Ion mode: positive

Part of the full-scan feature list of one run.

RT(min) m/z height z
13.12 842.530 1.4e2 -
13.12 789.477 8.4e1 -
13.12 630.437 6.3e1 -
13.12 690.279 6.0e1 -
13.12 381.152 5.2e1 -
13.12 441.213 1.0e2 -
13.12 631.415 8.9e1 -
13.12 849.464 8.0e1 -
13.13 731.393 5.8e1 -
13.13 469.269 5.7e1 -
13.13 691.411 4.1e1 -
13.14 547.364 1.2e2 1
13.14 597.420 1.0e2 -
13.14 515.335 9.8e1 -
13.14 629.271 6.4e1 -
13.14 825.476 5.6e1 -
13.14 691.429 4.8e1 -
13.15 544.254 9.1e1 -
13.15 381.157 5.8e1 -
13.15 527.243 5.6e1 -
13.16 623.426 8.1e1 -
13.16 863.451 7.5e1 -
13.16 354.271 7.0e1 -
13.16 530.366 4.5e1 -
13.17 543.254 1.6e2 2
13.17 655.453 1.1e2 1
13.17 803.493 5.3e1 -
13.17 483.259 4.4e1 -
13.17 383.155 6.3e1 -
13.17 441.713 4.9e1 -
13.17 743.491 3.9e1 -
13.18 543.754 8.1e1 -
13.19 597.407 8.8e1 -
13.19 674.462 4.9e1 -
13.19 544.751 4.5e1 2
13.19 807.479 3.9e1 -
13.19 815.465 3.8e1 -
13.20 529.356 1.1e2 -
13.20 614.417 6.2e1 -
13.20 817.498 4.8e1 -
13.20 643.442 4.6e1 -
13.21 731.404 5.4e1 -
13.21 881.426 4.8e1 -
13.22 631.406 6.5e1 -
13.22 442.212 5.0e1 -
13.22 469.271 3.9e1 -
13.23 243.884 8.8e1 -
13.23 759.470 4.6e1 -
13.23 673.461 9.6e1 -
13.23 623.287 8.4e1 -
13.23 409.269 4.7e1 -
13.24 637.266 1.5e2 -
13.24 616.418 6.1e1 -
13.24 392.266 5.9e1 -
13.24 771.483 4.1e1 -
13.24 833.463 4.1e1 -
13.24 758.458 3.9e1 -
13.25 674.288 9.9e1 -
13.25 642.289 5.5e1 -
13.25 845.457 5.1e1 -
13.25 753.290 4.7e1 -
13.25 572.472 4.1e1 -
13.26 621.272 1.4e2 1
13.26 659.292 1.1e2 -
13.26 789.482 7.0e1 -
13.26 629.261 5.9e1 -
13.26 676.285 4.2e1 -
13.27 669.259 4.5e1 -
13.28 571.475 8.8e1 -
13.28 140.995 7.8e1 -
13.28 673.467 7.0e1 -
13.28 392.270 6.7e1 -
13.28 771.471 4.1e1 -
13.29 243.883 9.9e1 -
13.29 433.201 7.2e1 -
13.29 743.478 4.1e1 -
13.30 675.281 1.1e2 -
13.30 529.365 9.4e1 1
13.30 817.495 4.3e1 -
13.31 674.293 1.1e2 -
13.32 111.519 6.2e1 -
13.32 572.465 4.7e1 -
13.32 694.280 4.2e1 -
13.33 707.289 7.5e1 -
13.33 642.444 4.3e1 -
13.34 863.444 6.8e1 -
13.34 432.701 6.1e1 -
13.34 712.294 4.3e1 -
13.34 753.278 4.1e1 -
13.34 706.287 5.7e1 -
13.35 848.492 9.4e1 -
13.35 655.455 8.1e1 -
13.35 829.479 5.5e1 -
13.35 790.486 3.9e1 -
13.36 140.989 9.4e1 -
13.36 673.458 7.8e1 -
13.36 625.446 4.7e1 -
13.36 425.201 4.7e1 -
13.36 393.275 4.5e1 -
13.37 383.158 5.8e1 -
13.37 723.292 4.6e1 1
13.37 654.264 4.5e1 -
13.38 547.360 1.1e2 -
13.38 515.324 8.5e1 -
13.38 623.427 6.7e1 -
13.38 632.401 4.4e1 -
13.39 721.276 6.3e1 -
13.39 757.447 4.8e1 -
13.39 881.428 4.2e1 -
13.39 670.280 3.9e1 -
13.39 743.470 5.5e1 -
13.39 693.271 4.0e1 -
13.40 691.293 8.9e1 -
13.40 653.261 5.5e1 -
13.41 690.286 1.2e2 -
13.41 529.357 8.7e1 -
13.42 140.994 7.3e1 -
13.43 896.443 7.9e1 -
13.43 381.155 6.4e1 -
13.43 707.461 4.0e1 -
13.44 867.462 8.7e1 2
13.44 703.447 5.5e1 -
13.44 450.708 4.5e1 -
13.44 381.247 4.5e1 -
13.44 661.272 4.3e1 -
13.44 942.455 4.2e1 -
13.44 934.427 4.1e1 -
13.45 597.410 1.1e2 1
13.45 940.578 7.5e1 -
13.45 600.418 5.9e1 -
13.45 674.468 4.6e1 -
13.45 895.434 1.5e2 -
13.45 515.290 1.1e2 -
13.45 897.441 9.8e1 1
13.45 845.496 8.5e1 -
13.45 835.459 4.5e1 -
13.45 642.440 4.2e1 -
13.45 677.457 3.9e1 -
13.46 687.272 1.1e2 -
13.46 995.358 7.5e1 1
13.46 632.413 5.5e1 -
13.46 931.416 5.2e1 -
13.46 761.480 5.2e1 -
13.46 888.436 4.8e1 -
13.46 335.150 4.4e1 -
13.46 393.275 4.0e1 -
13.46 717.284 3.9e1 -
13.47 889.455 8.6e1 2
13.47 667.280 3.8e1 -
13.48 629.437 1.4e2 -
13.48 450.210 1.0e2 2
13.48 647.433 7.9e1 -
13.48 829.465 7.5e1 -
13.48 867.958 6.0e1 2
13.48 879.470 5.8e1 -
13.48 572.474 5.0e1 -
13.48 728.295 4.1e1 -
13.49 721.445 7.1e1 -
13.49 688.273 6.4e1 -
13.50 674.290 1.5e2 -
13.50 600.426 8.1e1 -
13.50 801.474 6.5e1 -
13.50 933.420 5.7e1 -
13.50 703.264 5.4e1 -
13.50 873.434 4.9e1 -
13.50 712.292 4.8e1 -
13.50 985.441 4.6e1 -
13.50 694.293 3.9e1 -
13.50 418.199 3.8e1 -
13.50 672.277 1.3e2 -
13.50 905.485 1.2e2 1
13.50 885.577 8.1e1 -
13.50 654.270 5.9e1 -
13.50 669.276 5.6e1 -
13.50 605.282 5.0e1 -
13.50 803.479 4.3e1 -
13.51 542.391 1.2e2 -
13.51 900.545 9.0e1 1
13.51 472.207 6.2e1 -
13.52 725.450 7.7e1 -
13.52 703.435 6.1e1 -
13.52 743.493 4.8e1 -
13.53 705.280 1.4e2 -
13.53 818.420 5.2e1 -
13.53 898.427 5.2e1 -
13.53 634.415 5.2e1 -
13.53 802.460 4.4e1 -
13.53 707.454 3.9e1 -
13.54 641.287 1.6e2 1
13.54 788.334 7.0e1 -
13.54 662.436 5.5e1 -
13.55 797.365 7.2e1 -
13.55 722.877 4.6e1 -
13.55 625.437 4.3e1 -
13.55 447.273 4.1e1 -
13.55 739.283 4.0e1 -
13.56 376.164 1.6e2 2
13.56 676.416 8.0e1 -
13.56 816.421 7.9e1 2
13.56 906.479 5.7e1 -
13.56 860.481 4.8e1 -
13.56 889.955 4.6e1 -
13.56 661.286 4.4e1 -
13.56 721.395 1.5e2 -
13.56 794.430 1.5e2 -
13.56 871.565 9.9e1 -
13.56 751.329 7.2e1 -
13.56 732.386 6.5e1 -
13.56 533.366 5.7e1 -
13.56 609.273 5.3e1 -
13.57 749.342 1.1e2 1
13.57 794.921 1.1e2 1
13.57 706.281 6.7e1 -
13.57 281.171 6.0e1 -
13.57 789.336 5.3e1 -
13.57 897.270 5.1e1 -
13.57 283.060 5.0e1 -
13.57 742.460 4.8e1 -
13.57 307.221 4.7e1 -
13.57 836.461 4.1e1 -
13.58 710.447 1.6e2 1
13.58 281.065 1.3e2 -
13.58 600.418 8.1e1 -
13.58 879.468 7.9e1 -
13.58 721.874 7.1e1 -
13.58 785.310 6.0e1 1
13.58 595.251 5.2e1 -
13.58 186.981 4.4e1 -
13.58 653.268 4.2e1 -
13.59 738.482 1.1e2 -
13.59 470.284 8.7e1 -
13.59 722.387 8.2e1 -
13.59 487.307 6.9e1 -
13.59 931.410 5.2e1 -
13.59 888.450 5.1e1 -
13.59 830.480 4.2e1 -
13.60 817.438 1.0e2 -
13.60 896.446 7.4e1 -
13.60 381.157 5.3e1 -
13.60 677.430 5.0e1 -
13.60 846.526 4.8e1 -
13.60 707.466 4.4e1 -
13.61 631.410 8.9e1 -
13.61 376.665 6.9e1 -
13.61 933.412 5.7e1 -
13.61 630.433 5.3e1 -
13.61 934.428 4.5e1 -
13.61 643.268 4.2e1 -
13.61 849.481 4.1e1 1
13.61 787.501 4.1e1 -
13.61 675.410 1.4e2 -
13.61 596.402 1.1e2 -
13.61 691.289 6.6e1 -
13.62 673.462 8.5e1 -
13.62 609.280 6.0e1 -
13.62 941.449 5.6e1 -
13.62 442.205 5.3e1 -
13.62 817.922 3.9e1 -
13.63 939.577 1.3e2 1
13.63 900.532 1.2e2 1
13.63 842.522 9.7e1 -
13.63 891.456 4.8e1 -
13.63 606.250 4.8e1 -
13.63 817.913 4.6e1 -
13.63 764.409 3.9e1 -
13.64 865.485 8.3e1 -
13.64 906.490 6.8e1 -
13.64 443.218 6.3e1 -
13.64 699.427 5.0e1 1
13.64 803.491 4.8e1 1
13.64 807.492 4.7e1 -
13.64 874.447 4.6e1 -
13.64 792.432 4.5e1 -
13.64 978.388 3.8e1 -
13.65 871.554 1.2e2 1
13.65 852.543 9.2e1 -
13.65 845.511 8.8e1 -
13.65 853.536 6.9e1 -
13.65 889.967 5.0e1 2
13.65 598.420 4.8e1 -
13.65 826.510 4.2e1 -
13.65 932.417 3.9e1 -
13.66 515.353 1.2e2 -
13.66 860.459 7.2e1 -
13.66 149.023 7.1e1 -
13.66 145.954 6.0e1 -
13.66 140.994 5.8e1 -
13.66 997.366 5.4e1 -
13.66 843.526 4.8e1 -
13.66 662.444 4.3e1 -
13.67 731.384 1.3e2 -
13.67 900.545 8.3e1 -
13.67 785.337 6.4e1 -
13.67 703.439 6.0e1 -
13.67 881.418 4.6e1 -
13.67 832.487 4.3e1 -
13.67 896.262 4.2e1 -
13.67 941.581 3.9e1 -
13.67 446.213 9.6e1 -
13.67 883.462 7.2e1 -
13.67 866.522 6.4e1 -
13.67 761.467 4.9e1 -
13.67 837.447 4.6e1 -
13.68 597.406 9.4e1 -
13.68 642.444 9.1e1 -
13.68 816.411 9.0e1 -
13.68 801.460 8.3e1 1
13.68 831.474 7.9e1 -
13.68 630.433 4.1e1 -
13.68 943.436 3.9e1 -
13.69 798.473 5.0e1 -
13.69 781.407 4.8e1 -
13.69 882.431 4.1e1 -
13.69 283.066 4.1e1 -
13.69 605.273 3.9e1 -
13.70 281.065 1.1e2 -
13.70 441.205 9.3e1 2
13.70 752.513 7.3e1 -
13.70 807.479 5.4e1 -
13.70 849.469 4.6e1 -
13.70 704.272 3.9e1 -
13.71 673.464 1.0e2 -
13.71 515.359 1.0e2 1
13.71 749.338 9.2e1 -
13.71 140.997 4.1e1 -
13.72 793.471 9.2e1 -
13.72 659.285 6.7e1 -
13.72 655.443 6.6e1 -
13.72 895.269 5.9e1 -
13.72 623.282 5.0e1 -
13.72 615.419 1.0e2 -
13.72 732.381 7.4e1 -
13.72 606.257 5.4e1 -
13.72 281.172 5.1e1 -
13.72 654.271 5.1e1 -
13.73 687.278 1.1e2 -
13.73 672.285 9.1e1 -
13.73 863.463 7.3e1 -
13.73 739.483 6.7e1 -
13.73 654.263 6.4e1 -
13.73 797.345 6.4e1 -
13.74 848.480 8.7e1 -
13.74 670.284 6.6e1 -
13.74 794.462 6.5e1 -
13.74 704.303 4.6e1 -
13.74 792.420 4.5e1 -
13.75 721.363 1.3e2 -
13.75 669.280 5.2e1 -
13.75 712.465 4.4e1 -
13.75 742.328 3.8e1 -
13.76 673.453 9.6e1 -
13.76 446.718 5.8e1 -
13.76 688.292 5.7e1 -
13.76 722.875 4.1e1 -
13.76 542.394 3.8e1 -
13.77 795.358 1.1e2 -
13.77 658.298 1.1e2 -
13.77 749.346 8.9e1 1
13.77 793.457 8.5e1 -
13.77 859.495 7.4e1 -
13.77 789.358 6.8e1 -
13.77 742.459 4.0e1 -
13.78 641.284 1.0e2 -
13.78 797.361 8.0e1 -
13.78 307.224 5.6e1 -
13.78 706.288 4.6e1 -
13.78 731.379 1.6e2 -
13.78 470.280 7.9e1 -
13.78 722.367 7.5e1 -
13.78 753.284 5.9e1 -
13.78 750.335 5.3e1 -
13.78 111.519 4.3e1 -
13.78 407.239 4.0e1 -
13.79 858.498 1.3e2 -
13.79 631.389 9.7e1 -
13.79 843.509 7.6e1 -
13.79 447.224 6.3e1 -
13.79 461.315 4.1e1 -
13.79 582.416 4.1e1 -
13.80 873.480 6.5e1 -
13.80 663.437 5.9e1 -
13.80 637.271 5.4e1 -
13.80 733.385 4.8e1 -
13.80 101.965 4.3e1 -
13.80 223.988 4.2e1 -
13.81 623.425 1.0e2 -
13.81 654.273 5.7e1 -
13.81 833.457 5.7e1 -
13.81 643.448 5.4e1 -
13.81 572.469 5.1e1 -
13.81 628.460 4.2e1 -
13.82 597.402 7.0e1 -
13.82 573.391 5.3e1 -
13.82 753.295 4.7e1 -
13.83 613.429 7.8e1 -
13.83 317.211 5.4e1 -
13.83 649.408 8.7e1 -
13.83 655.446 6.7e1 -
13.83 447.215 5.7e1 -
13.84 383.252 8.6e1 1
